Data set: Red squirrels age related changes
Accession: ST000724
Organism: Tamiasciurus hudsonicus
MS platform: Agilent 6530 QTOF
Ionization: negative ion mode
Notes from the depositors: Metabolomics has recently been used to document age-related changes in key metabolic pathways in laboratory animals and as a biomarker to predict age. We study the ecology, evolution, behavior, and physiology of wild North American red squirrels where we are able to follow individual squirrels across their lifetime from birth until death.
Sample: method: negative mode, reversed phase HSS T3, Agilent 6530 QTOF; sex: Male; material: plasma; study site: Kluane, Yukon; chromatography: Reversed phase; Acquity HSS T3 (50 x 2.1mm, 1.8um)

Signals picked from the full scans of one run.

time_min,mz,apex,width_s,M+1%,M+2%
0.76,164.835,2.1e3,12,-,-
0.77,151.007,5.9e3,5,-,-
0.77,234.859,3.4e3,7,-,-
0.77,292.818,1.8e3,6,-,-
0.77,251.074,1.7e3,4,-,-
0.78,260.023,5.6e3,5,-,-
0.78,236.857,2.2e3,8,-,-
0.78,266.982,2.0e3,5,-,-
0.78,388.099,2.0e3,8,-,-
0.78,176.899,1.9e3,6,-,-
0.78,294.815,1.7e3,6,-,-
0.78,186.981,1.7e3,4,-,-
0.79,154.918,8.4e3,8,-,-
0.79,164.947,5.8e3,4,-,-
0.79,286.936,3.1e3,4,-,-
0.79,214.874,1.9e3,6,-,-
0.79,206.002,1.8e3,3,-,-
0.79,289.063,1.7e3,4,-,-
0.80,102.957,1.8e3,4,-,-
0.80,207.837,1.7e3,4,-,-
0.80,205.839,1.6e3,4,-,-
0.80,291.081,1.5e3,5,-,-
0.80,148.043,5.5e3,5,-,-
0.81,252.963,3.5e3,4,-,-
0.81,156.915,3.1e3,8,-,-
0.82,115.004,6.3e3,4,-,-
0.82,215.886,4.3e3,3,-,-
0.83,213.888,6.6e3,3,-,-
0.83,316.957,1.7e3,4,-,-
0.83,263.980,1.5e3,7,-,-
0.83,318.956,1.5e3,4,-,-
0.84,260.996,3.0e3,3,-,-
0.84,199.026,2.4e3,5,-,-
0.84,303.028,2.2e3,4,-,-
0.84,290.918,1.6e3,4,-,-
0.85,258.998,8.1e3,4,-,-
0.85,129.019,6.2e3,6,-,-
0.85,231.044,1.7e3,5,-,-
0.85,326.987,1.7e3,2,-,-
0.85,155.011,1.5e3,6,-,-
0.85,320.987,5.2e3,3,-,-
0.85,167.006,4.8e3,6,-,-
0.85,342.970,2.3e3,4,-,-
0.85,381.036,2.1e3,3,-,-
0.85,425.064,2.1e3,3,-,-
0.85,305.004,1.9e3,4,-,-
0.85,210.972,1.7e3,7,-,-
0.86,203.020,3.3e3,5,-,-
0.86,231.962,2.5e3,7,-,-
0.87,193.070,3.9e3,12,-,-
0.87,221.014,2.3e3,5,-,-
0.87,306.938,1.8e3,5,-,-
0.88,221.076,4.1e3,5,-,-
0.88,444.997,3.1e3,5,-,-
0.88,88.040,2.5e3,6,-,-
0.88,111.011,2.2e3,8,-,-
0.88,243.960,2.0e3,5,-,-
0.89,217.078,5.4e3,3,-,-
0.89,157.027,5.0e3,5,-,-
0.89,352.061,4.4e3,4,20,-
0.89,169.016,2.6e3,8,-,-
0.89,239.063,1.7e3,5,-,-
0.89,391.068,1.6e3,4,-,-
0.90,116.068,6.8e3,6,-,-
0.90,372.104,6.7e3,5,22,-
0.90,187.991,5.4e3,3,-,-
0.90,166.011,4.3e3,3,-,-
0.90,264.073,3.7e3,4,-,-
0.90,337.020,2.9e3,4,-,-
0.90,305.941,2.8e3,6,-,-
0.90,298.012,2.5e3,3,-,-
0.90,399.008,2.4e3,4,-,-
0.90,273.072,2.3e3,15,-,-
0.90,112.986,8.1e3,12,-,-
0.90,138.020,7.6e3,4,-,-
0.90,296.040,6.3e3,4,-,-
0.90,351.056,3.4e3,7,-,-
0.90,318.022,3.2e3,4,-,-
0.90,113.021,2.7e3,7,-,-
0.90,359.999,2.5e3,5,-,-
0.90,374.115,1.8e3,4,-,-
0.90,194.928,1.5e3,9,-,-
0.91,400.099,2.9e3,5,-,-
0.91,204.971,2.0e3,5,-,-
0.91,285.064,1.7e3,6,-,-
0.91,268.046,1.4e3,3,-,-
0.92,286.944,4.0e3,8,-,-
0.92,74.025,2.7e3,5,-,-
0.92,68.996,1.9e3,9,-,-
0.92,335.001,1.5e3,5,-,-
0.93,264.965,7.5e3,5,-,-
0.93,187.105,5.3e3,4,-,-
0.93,173.992,3.1e3,2,-,-
0.94,341.031,3.8e3,6,-,-
0.94,169.018,3.1e3,13,-,-
0.94,283.052,2.8e3,5,-,-
0.94,355.075,2.0e3,6,32,-
0.94,282.054,1.6e3,7,-,-
0.95,157.019,4.7e3,5,-,-
0.95,335.109,4.3e3,5,-,-
0.95,190.071,3.9e3,3,-,-
0.95,402.112,2.2e3,5,-,-
0.95,269.026,2.1e3,4,-,-
0.95,171.034,3.9e3,6,-,-
0.95,177.040,3.0e3,8,-,-
0.95,195.048,2.0e3,4,-,-
0.95,207.051,1.7e3,5,-,-
0.96,158.046,8.6e3,4,-,-
0.96,280.051,2.6e3,4,-,-
0.96,203.025,2.5e3,9,-,-
0.96,404.104,1.5e3,2,-,-
0.96,185.012,1.5e3,9,-,-
0.97,137.034,7.8e3,14,-,-
0.97,202.048,5.7e3,6,-,-
0.97,292.081,3.4e3,10,-,-
0.97,274.085,1.5e3,8,-,-
0.98,159.030,6.4e3,6,-,-
0.98,217.029,4.8e3,7,-,-
0.98,238.034,1.8e3,5,-,-
0.99,263.036,5.6e3,8,-,-
0.99,231.968,2.7e3,4,-,-
0.99,359.057,2.3e3,9,-,-
0.99,264.060,1.6e3,3,-,-
0.99,404.097,1.5e3,5,-,-
1.00,179.176,2.0e3,5,-,-
1.00,323.006,1.9e3,8,-,-
1.00,229.082,1.9e3,3,-,-
1.00,260.055,1.6e3,7,-,-
1.00,136.993,7.6e3,3,-,-
1.00,148.042,4.0e3,8,-,-
1.00,227.020,3.7e3,4,-,-
1.00,71.014,3.3e3,8,-,-
1.00,210.015,2.6e3,4,-,-
1.00,177.074,2.1e3,5,-,-
1.00,305.016,2.0e3,8,-,-
1.00,366.993,1.6e3,7,-,-
1.01,129.022,5.3e3,8,-,-
1.01,247.033,4.3e3,5,-,-
1.01,230.994,2.5e3,4,-,-
1.01,357.102,1.8e3,5,27,-
1.03,62.991,3.0e3,6,-,-
1.03,325.018,2.5e3,3,-,-
1.03,258.997,2.4e3,4,-,-
1.03,195.044,2.0e3,2,-,-
1.03,304.044,1.4e3,4,-,-
1.04,245.062,2.2e3,7,-,-
1.05,111.009,7.7e3,6,8,-
1.05,216.909,6.0e3,26,-,-
1.05,405.029,4.3e3,4,25,-
1.05,332.951,4.2e3,4,29,-
1.05,305.021,1.8e3,3,-,-
1.05,216.044,1.8e3,10,-,-
1.05,252.992,1.7e3,2,-,-
1.05,430.918,1.5e3,6,-,-
1.05,427.011,1.5e3,6,-,-
1.05,288.986,7.7e3,4,-,-
1.05,157.014,6.4e3,13,-,-
1.05,270.967,4.1e3,3,-,-
1.05,194.933,2.6e3,4,-,-
1.06,248.985,6.2e3,3,15,-
1.07,213.887,3.7e3,9,-,-
1.07,161.047,3.1e3,14,-,-
1.07,193.067,2.2e3,10,-,-
1.07,213.007,1.8e3,4,-,-
1.07,217.078,1.7e3,6,-,-
1.08,169.045,8.1e3,3,-,-
1.08,213.889,3.5e3,15,-,-
1.08,215.885,2.1e3,16,-,-
1.09,101.024,6.1e3,4,9,-
1.09,118.942,5.1e3,6,-,-
1.09,150.933,2.3e3,4,-,-
1.10,248.990,4.4e3,3,-,-
1.10,247.044,2.0e3,5,-,-
1.10,152.929,1.7e3,4,-,-
1.10,57.035,1.6e3,4,-,-
1.10,171.008,9.2e3,9,10,-
1.10,289.062,2.3e3,7,-,-
1.10,312.943,2.0e3,4,16,-
1.11,203.019,2.2e3,3,-,-
1.11,187.011,1.7e3,4,-,-
1.12,254.979,2.7e3,6,-,-
1.12,280.048,2.0e3,5,-,-
1.12,201.082,1.8e3,10,-,-
1.13,238.892,1.5e3,12,-,-
1.13,268.075,1.5e3,9,-,-
1.15,138.022,3.5e3,11,-,-
1.15,238.036,1.8e3,8,-,-
1.15,236.969,6.8e3,5,-,-
1.15,229.033,2.3e3,5,-,-
1.15,279.860,2.0e3,4,-,-
1.15,277.861,1.9e3,5,-,-
1.16,174.976,3.8e3,5,-,-
1.16,185.008,1.9e3,5,-,-
1.16,258.949,1.8e3,5,-,-
1.16,257.027,1.5e3,2,-,-
1.17,195.810,8.2e3,11,-,-
1.17,268.064,2.4e3,5,-,-
1.18,164.947,4.0e3,17,-,-
1.19,137.035,8.7e3,7,-,-
1.20,156.030,7.2e3,7,-,-
1.21,167.001,5.8e3,12,-,-
1.21,196.023,4.1e3,6,-,-
1.21,308.088,2.8e3,5,-,-
1.22,185.994,5.8e3,6,-,-
1.22,290.875,5.5e3,5,10,36
1.22,288.877,5.4e3,5,-,-
1.22,257.076,3.5e3,4,-,-
1.22,164.011,3.4e3,5,-,-
1.22,240.046,3.3e3,9,-,-
1.22,302.051,2.0e3,6,-,-
1.22,400.098,1.7e3,8,-,-
1.22,305.945,1.6e3,7,-,-
1.22,367.933,1.6e3,6,22,-
1.23,280.064,6.4e3,4,-,-
1.23,372.102,5.0e3,6,18,-
1.23,396.113,2.4e3,5,-,-
1.23,187.994,1.8e3,5,-,-
1.23,166.011,1.5e3,5,-,-
1.24,195.036,1.6e3,6,-,-
1.25,255.821,2.4e3,7,-,-
1.25,257.818,1.9e3,14,-,-
1.25,177.074,1.6e3,8,-,-
1.25,288.119,2.8e3,6,-,-
1.27,248.994,5.1e3,11,-,-
1.27,193.018,2.7e3,8,-,-
1.27,219.014,2.3e3,7,-,-
1.28,270.975,6.3e3,8,10,12
1.28,304.060,1.6e3,4,-,-
1.29,171.040,3.6e3,5,-,-
1.29,325.037,3.2e3,4,-,-
1.29,145.014,1.9e3,25,-,-
1.29,155.018,1.7e3,6,-,-
1.30,160.060,5.3e3,6,-,-
1.30,187.010,3.6e3,6,-,-
1.30,169.046,2.5e3,6,-,-
1.30,57.035,1.5e3,6,-,-
1.30,125.022,4.6e3,7,-,-
1.30,118.942,3.5e3,7,-,-
1.30,111.018,2.5e3,6,-,-
1.31,395.094,2.7e3,7,-,-
1.31,269.070,2.2e3,3,-,-
1.32,73.030,6.2e3,6,-,-
1.32,202.051,2.7e3,5,-,-
1.32,139.004,2.1e3,5,-,-
1.33,159.030,4.8e3,7,-,-
1.33,231.097,2.8e3,6,-,-
1.33,216.094,1.9e3,5,-,-
1.33,405.107,1.6e3,6,-,-
1.34,383.122,9.1e3,4,28,-
1.34,188.056,7.1e3,5,-,-
1.34,300.016,5.2e3,6,-,-
1.34,240.025,2.6e3,6,-,-
1.34,441.084,1.8e3,7,34,-
1.34,400.104,1.7e3,3,-,-
1.34,239.036,1.7e3,4,-,-
1.35,205.035,7.6e3,10,-,-
1.35,238.025,5.9e3,6,-,-
1.35,236.969,4.5e3,6,-,-
1.35,216.043,4.0e3,5,-,-
1.35,292.080,2.5e3,3,-,-
1.35,320.076,2.5e3,5,-,-
1.35,185.007,2.5e3,5,-,-
1.35,407.086,1.5e3,3,-,-
1.35,306.056,3.2e3,5,-,-
1.36,136.991,4.6e3,5,-,-
1.37,230.996,2.2e3,7,-,-
1.37,306.980,1.9e3,5,-,-
1.38,164.949,2.9e3,9,-,-
1.38,311.051,1.7e3,4,-,-
1.39,341.030,8.2e3,6,-,-
1.39,333.094,5.7e3,5,-,-
1.40,260.024,5.5e3,5,-,-
1.40,511.143,2.3e3,6,23,-
1.40,219.075,2.8e3,10,-,-
1.40,611.145,1.7e3,4,29,20
1.41,274.086,4.0e3,6,-,-
1.41,255.057,1.6e3,5,-,-
1.41,372.054,1.5e3,4,-,-
1.42,222.989,8.7e3,12,9,11
1.42,215.044,8.1e3,6,-,-
1.43,283.102,4.6e3,12,-,-
1.43,387.024,3.7e3,19,-,-
1.43,207.083,2.7e3,3,-,-
1.43,228.058,2.2e3,7,-,-
1.44,139.014,3.2e3,12,-,-
1.44,230.071,2.9e3,12,-,-
1.44,297.059,2.0e3,12,-,-
1.46,202.072,2.4e3,5,-,-
1.46,257.819,2.3e3,8,-,-
1.46,144.030,1.5e3,6,-,-
1.46,227.075,3.0e3,8,-,-
1.46,142.050,2.4e3,7,-,-
1.47,194.927,2.3e3,20,-,-
1.49,157.016,2.5e3,9,-,-
1.49,167.033,1.7e3,6,-,-
1.50,173.041,2.8e3,6,-,-
1.50,312.109,1.9e3,4,-,-
1.51,145.059,6.9e3,6,-,-
1.51,162.995,3.5e3,12,-,-
1.51,202.075,1.7e3,4,-,-
1.51,102.056,1.5e3,5,-,-
1.51,250.037,2.1e3,5,-,-
1.51,283.155,2.0e3,4,-,-
1.51,318.074,1.7e3,4,-,-
1.52,256.115,7.1e3,11,-,-
1.52,201.087,6.7e3,4,-,-
1.52,204.086,3.3e3,12,-,-
1.52,231.095,3.2e3,4,-,-
1.52,175.065,1.6e3,5,-,-
1.53,290.931,3.3e3,17,-,-
1.53,389.187,3.2e3,5,-,-
1.53,269.078,2.2e3,9,-,-
1.53,237.050,1.7e3,10,-,-
1.53,547.328,1.6e3,9,25,-
1.54,133.050,7.3e3,7,6,-
1.54,73.030,5.7e3,5,-,-
1.54,199.071,4.1e3,5,-,-
1.54,239.021,3.7e3,4,-,-
1.54,292.927,3.2e3,14,-,-
1.54,304.091,2.5e3,4,-,-
1.54,239.057,2.3e3,4,-,-
1.54,163.056,2.2e3,14,-,-
1.54,310.149,1.8e3,9,-,-
1.54,383.109,1.8e3,11,27,49
1.54,418.139,1.7e3,5,-,-
1.54,257.074,1.7e3,4,-,-
1.54,320.092,1.5e3,4,-,-
1.55,231.048,2.7e3,2,-,-
1.55,277.086,1.9e3,9,-,-
1.56,318.077,1.7e3,8,-,-
1.56,115.040,3.7e3,7,-,-
1.56,243.067,2.6e3,2,-,-
1.56,199.029,1.9e3,14,-,-
1.57,174.077,7.2e3,9,-,-
1.57,359.100,3.9e3,4,-,-
1.57,143.036,2.2e3,8,-,-
1.57,210.052,1.6e3,9,-,-
1.58,113.020,2.2e3,5,-,-
1.58,157.025,1.5e3,6,-,-
1.59,327.032,1.6e3,20,-,-
1.60,225.060,2.1e3,22,-,-
1.61,177.076,4.7e3,6,-,-
1.61,283.161,3.8e3,6,-,-
1.61,172.058,2.5e3,13,-,-
1.61,250.039,2.3e3,10,-,-
1.61,462.240,1.9e3,4,-,-
1.61,179.049,5.7e3,7,-,-
1.61,159.030,4.5e3,9,-,-
1.61,255.960,3.8e3,10,-,-
1.61,165.035,3.0e3,10,-,-
1.61,257.957,2.5e3,10,-,-
1.61,226.074,2.2e3,10,-,-
1.61,266.056,2.1e3,11,-,-
1.61,351.152,1.6e3,3,-,-
1.62,205.036,8.7e3,6,15,-
1.62,188.050,4.5e3,9,-,-
1.62,145.052,3.5e3,8,-,-
1.62,264.052,3.4e3,9,-,-
1.62,173.044,2.7e3,10,-,-
1.62,266.061,2.0e3,3,-,-
1.62,260.046,1.6e3,5,-,-
1.62,351.076,1.5e3,9,32,40
1.62,227.069,1.5e3,4,-,-
1.62,232.083,1.5e3,5,-,-
1.63,265.047,5.5e3,9,-,-
1.63,162.056,5.4e3,9,-,-
1.63,181.019,2.8e3,8,-,-
1.63,273.076,2.2e3,8,-,-
1.63,218.063,2.1e3,5,-,-
1.64,183.034,4.4e3,7,-,-
1.64,164.836,4.4e3,27,-,-
1.64,213.124,2.2e3,10,-,-
1.65,239.027,3.5e3,11,-,-
1.66,179.055,3.5e3,52,-,-
1.67,244.043,2.3e3,5,-,-
1.69,219.002,1.5e3,8,-,-
1.71,288.019,2.3e3,8,-,-
1.71,128.054,3.1e3,10,-,-
1.72,273.072,4.3e3,9,-,-
1.72,265.044,3.3e3,3,-,-
1.72,189.025,1.8e3,8,-,-
1.73,187.027,5.3e3,17,-,-
1.73,227.067,2.4e3,15,-,-
1.73,149.028,1.8e3,5,-,-
1.74,197.807,5.8e3,12,-,-
1.75,140.034,5.3e3,4,-,-
1.75,195.810,4.4e3,26,-,-
1.75,199.804,2.9e3,10,-,-
1.77,130.087,2.9e3,12,-,-
1.81,142.050,8.6e3,5,-,-
1.81,219.077,7.9e3,10,-,-
1.81,227.904,3.0e3,10,-,-
1.81,229.902,2.1e3,10,-,-
1.81,145.014,1.7e3,4,-,-
1.82,371.121,8.9e3,7,21,-
1.82,393.102,5.6e3,7,26,-
1.82,302.067,2.0e3,9,-,-
1.82,312.095,1.5e3,9,-,-
1.83,239.023,2.8e3,12,-,-
1.83,221.072,2.6e3,11,-,-
